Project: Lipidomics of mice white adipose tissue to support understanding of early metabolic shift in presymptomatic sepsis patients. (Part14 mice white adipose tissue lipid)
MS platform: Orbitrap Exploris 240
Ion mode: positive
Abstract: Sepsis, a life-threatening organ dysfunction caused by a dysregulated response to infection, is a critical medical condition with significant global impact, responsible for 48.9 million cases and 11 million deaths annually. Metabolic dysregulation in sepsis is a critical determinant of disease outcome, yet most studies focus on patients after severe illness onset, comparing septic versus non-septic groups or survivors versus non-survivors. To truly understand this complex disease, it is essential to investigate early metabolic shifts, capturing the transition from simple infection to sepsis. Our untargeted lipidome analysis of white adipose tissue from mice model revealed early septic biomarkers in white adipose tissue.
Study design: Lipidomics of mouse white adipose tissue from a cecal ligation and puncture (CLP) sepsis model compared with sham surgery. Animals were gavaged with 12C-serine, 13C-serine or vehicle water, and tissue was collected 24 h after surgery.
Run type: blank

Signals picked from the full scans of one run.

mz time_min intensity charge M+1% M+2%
673.415 17.35 5.9e4 - - -
749.548 17.36 7.5e4 - - -
760.226 17.36 7.5e4 - - -
469.296 17.36 5.6e4 - - -
825.772 17.36 5.4e4 - - -
593.442 17.36 5.0e4 - - -
695.522 17.36 4.8e4 - - -
743.546 17.37 6.4e4 - - -
855.970 17.37 6.1e4 - - -
953.581 17.38 5.4e4 - - -
703.508 17.38 5.3e4 - - -
611.185 17.38 4.8e4 - - -
1100.812 17.38 4.7e4 - - -
832.605 17.39 6.1e4 - - -
369.429 17.39 5.3e4 - - -
603.453 17.40 5.6e4 - - -
460.365 17.41 4.8e4 - - -
830.609 17.42 7.9e4 - - -
714.528 17.42 7.1e4 - - -
1130.335 17.42 6.7e4 - - -
911.665 17.42 6.5e4 - - -
788.681 17.42 6.2e4 - - -
762.821 17.42 5.2e4 - - -
666.687 17.42 5.2e4 - - -
757.648 17.42 4.9e4 - - -
985.730 17.43 9.0e4 - - -
666.002 17.43 7.4e4 - - -
803.590 17.44 9.5e4 - - -
934.880 17.44 7.1e4 - - -
796.583 17.44 6.7e4 - - -
663.166 17.44 5.8e4 - - -
643.819 17.44 5.4e4 - - -
929.792 17.46 8.1e4 - - -
549.918 17.46 5.5e4 - - -
801.585 17.46 5.4e4 - - -
743.544 17.46 4.8e4 - - -
913.820 17.47 2.0e5 1 61 -
950.911 17.47 1.2e5 1 59 -
755.552 17.47 6.6e4 - - -
691.506 17.47 6.2e4 - - -
905.660 17.47 5.8e4 1 87 -
875.986 17.47 5.7e4 - - -
718.532 17.47 4.9e4 - - -
836.621 17.48 9.0e4 - - -
784.577 17.48 7.4e4 - - -
981.597 17.48 6.8e4 - - -
810.758 17.48 6.7e4 - - -
812.597 17.48 5.7e4 - - -
796.743 17.48 5.1e4 - - -
856.637 17.49 8.8e4 - - -
789.482 17.49 5.7e4 - - -
754.889 17.49 5.0e4 - - -
861.631 17.50 9.0e4 - - -
760.057 17.50 7.2e4 - - -
876.640 17.50 5.5e4 - - -
585.443 17.51 5.7e4 - - -
914.348 17.51 5.3e4 3 131 -
385.179 17.51 5.3e4 - - -
553.408 17.51 4.7e4 - - -
659.481 17.52 6.1e4 - - -
920.558 17.52 5.3e4 - - -
557.446 17.53 7.5e4 - - -
573.360 17.53 5.8e4 - - -
738.042 17.53 5.2e4 - - -
864.634 17.53 5.0e4 - - -
723.582 17.53 4.8e4 - - -
817.276 17.55 7.9e4 - - -
818.276 17.55 7.0e4 - - -
743.679 17.55 4.8e4 - - -
922.879 17.56 1.4e5 1 65 -
978.943 17.56 1.2e5 1 62 -
847.619 17.56 8.1e4 - - -
840.624 17.58 6.9e4 - - -
491.309 17.58 6.7e4 - - -
927.836 17.58 6.6e4 - - -
898.667 17.58 6.2e4 - - -
673.415 17.58 6.1e4 - - -
825.772 17.58 5.4e4 - - -
794.582 17.58 5.2e4 - - -
762.561 17.59 6.8e4 - - -
604.790 17.59 6.1e4 - - -
615.454 17.59 6.0e4 - - -
469.296 17.59 5.2e4 - - -
298.347 17.59 5.1e4 - - -
837.620 17.60 6.4e4 - - -
796.581 17.60 6.3e4 - - -
1014.753 17.60 5.0e4 - - -
789.079 17.60 4.9e4 - - -
587.868 17.62 5.8e4 - - -
1021.701 17.63 5.2e4 - - -
806.591 17.63 4.9e4 - - -
753.561 17.64 7.7e4 - - -
436.261 17.64 5.8e4 - - -
701.409 17.64 5.1e4 - - -
1063.786 17.65 5.7e4 - - -
232.897 17.66 5.6e4 - - -
832.607 17.67 8.4e4 - - -
695.518 17.67 7.2e4 - - -
607.960 17.67 7.0e4 - - -
847.616 17.67 6.3e4 - - -
